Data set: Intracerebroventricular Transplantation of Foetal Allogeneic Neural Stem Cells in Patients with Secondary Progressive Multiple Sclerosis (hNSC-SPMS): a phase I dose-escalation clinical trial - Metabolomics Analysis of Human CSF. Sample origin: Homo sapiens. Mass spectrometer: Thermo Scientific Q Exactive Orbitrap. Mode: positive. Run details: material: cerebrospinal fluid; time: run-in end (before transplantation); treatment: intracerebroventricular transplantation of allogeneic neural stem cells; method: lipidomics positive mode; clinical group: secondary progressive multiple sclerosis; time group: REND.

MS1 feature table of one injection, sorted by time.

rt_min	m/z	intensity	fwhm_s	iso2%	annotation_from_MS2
2.34	415.036	3.1e6	7	24
2.34	690.140	2.3e6	11	45
2.34	523.188	1.9e6	6	24
2.34	489.146	1.1e6	10	23
2.34	547.224	9.5e5	6	24
2.34	359.028	9.5e5	9	-
2.34	447.099	8.4e5	10	19
2.34	484.151	8.1e5	6	-
2.34	467.124	6.7e5	7	-
2.34	433.138	6.5e5	6	15
2.34	486.146	6.3e5	6	24
2.34	475.094	6.3e5	6	17
2.34	545.120	6.2e5	6	35
2.34	341.017	5.0e5	11	-
2.34	487.166	4.5e5	6	-
2.34	391.090	3.8e5	9	-
2.39	628.194	1.7e8	7	44
2.39	669.220	1.8e7	7	41
2.39	611.168	7.0e6	7	39
2.39	633.149	5.7e6	7	39
2.39	593.157	4.8e6	6	38
2.39	656.225	1.7e6	7	39
2.39	649.123	1.5e6	7	49
2.39	577.126	6.1e5	6	41
2.39	391.108	4.1e5	12	-
2.39	242.073	3.7e5	7	-
2.41	776.231	8.9e6	5	-
2.41	817.257	2.9e6	5	56
2.41	821.256	3.7e5	4	-
2.45	381.297	8.4e6	6	3
2.45	341.305	1.3e6	7	-
2.45	310.310	7.2e5	9	-
2.45	739.605	5.4e5	6	-
2.47	359.315	1.0e6	7	-
2.47	441.306	6.1e5	7	14
2.49	568.191	2.0e7	6	34
2.49	519.139	5.8e6	6	30
2.49	609.218	2.0e6	5	34
2.49	614.143	1.4e6	8	40
2.49	573.146	5.7e5	5	29
2.49	551.165	5.2e5	6	27
2.51	635.128	2.1e6	6	38
2.51	716.228	1.4e6	6	49
2.51	671.199	9.1e5	5	42
2.51	503.107	7.7e5	8	-
2.51	336.326	3.8e5	9	-
2.51	757.255	3.5e5	4	44
2.53	630.173	7.5e6	6	42
2.53	391.284	7.0e6	11	4
2.53	149.023	1.4e6	11	-
2.53	595.136	1.4e6	8	35
2.53	413.266	1.3e6	13	-
2.53	523.097	1.1e6	6	29
2.53	279.159	1.0e6	11	-
2.53	209.081	7.5e5	10	-
2.53	583.154	6.7e5	6	31
2.53	655.194	5.2e5	9	32
2.53	613.147	4.5e5	5	-
2.53	167.034	4.1e5	11	-
2.55	702.213	6.0e7	6	52
2.55	743.239	1.4e7	8	50
2.55	850.250	2.6e6	5	68
2.55	707.168	1.8e6	6	43
2.55	891.277	1.3e6	6	67
2.55	667.176	1.2e6	5	43
2.55	191.070	7.2e5	11	-	C11H11O3+
2.55	730.244	6.4e5	8	49
2.55	685.187	5.9e5	8	56
2.55	723.142	5.4e5	6	57
2.55	478.389	3.5e5	17	-
2.57	690.139	1.4e6	6	49
2.57	371.315	4.4e5	9	-
2.61	449.337	4.5e5	28	-
2.64	631.194	4.4e5	22	-
2.64	688.160	4.1e5	8	23
2.66	642.210	6.9e6	6	39
2.66	338.342	4.8e6	8	3
2.66	683.236	1.7e6	6	42
2.66	924.269	7.7e5	5	76
2.66	965.296	6.5e5	5	84
2.70	776.232	1.2e7	6	59
2.70	817.258	6.3e6	6	61
2.70	781.188	5.0e5	6	57
2.76	762.180	1.4e6	14	57
2.81	850.251	3.1e6	7	68
2.81	891.277	2.6e6	7	68
2.81	716.229	1.5e6	5	48
2.81	757.255	6.1e5	8	51
2.92	924.270	9.4e5	5	75
2.92	965.296	9.1e5	5	81
2.92	790.248	3.6e5	7	55
2.98	852.230	3.6e5	8	67
3.00	244.139	1.1e6	63	2
3.00	1039.316	4.0e5	5	90
3.00	998.289	3.7e5	5	92
3.02	260.117	3.8e5	60	-
3.07	760.585	5.1e5	7	14
3.09	203.113	1.4e6	46	15
3.09	263.170	9.1e5	51	15
3.11	200.060	6.3e5	51	-
3.16	219.091	4.4e5	50	-
3.20	663.454	4.0e5	8	13
3.89	256.263	1.2e6	87	-	C16H34NO+
4.18	284.295	7.1e5	87	-
4.24	377.215	5.0e5	87	-
4.31	377.196	3.7e5	89	-
4.55	376.212	2.1e6	87	-	Bisphenol A (2,3-dihydroxypropyl) glycidyl ether, C21H26O5 [M+NH4]+
4.55	358.201	1.8e6	99	3	C21H28NO4+
4.55	209.117	1.7e6	89	-	C12H17O3+
4.55	197.201	9.3e5	96	-	C12H25N2+
4.55	183.186	6.2e5	91	-	C11H23N2+
4.55	478.317	5.9e5	89	-
4.55	191.107	5.1e5	91	-
4.57	419.243	4.0e5	85	-
4.68	436.269	9.7e5	86	-
4.68	466.259	4.2e5	90	-	C28H36NO5+
4.70	484.270	8.8e5	85	-	C28H38NO6+
4.70	418.259	6.9e5	99	-	C24H36NO5+
4.72	394.222	2.6e6	87	4	C21H28O6 [M+NH4]+
4.76	202.093	3.6e5	48	-
4.78	203.113	2.5e6	6	14
4.78	184.082	1.8e6	5	14
4.78	263.170	1.5e6	6	13
4.78	200.060	1.3e6	6	-
4.78	244.140	1.2e6	6	13
4.78	219.091	1.1e6	6	6
4.78	132.138	6.5e5	39	-	C7H18NO+
4.78	260.117	6.4e5	6	-
4.78	199.999	5.8e5	6	-
4.78	345.125	5.0e5	6	25
4.78	279.148	4.6e5	6	-
4.78	219.030	4.2e5	6	-
4.78	361.102	3.7e5	5	-
4.81	199.001	1.4e6	6	40
4.81	139.988	6.8e5	6	-
4.81	218.032	5.3e5	6	-
4.81	159.019	4.1e5	6	-
4.81	181.015	3.7e5	6	-
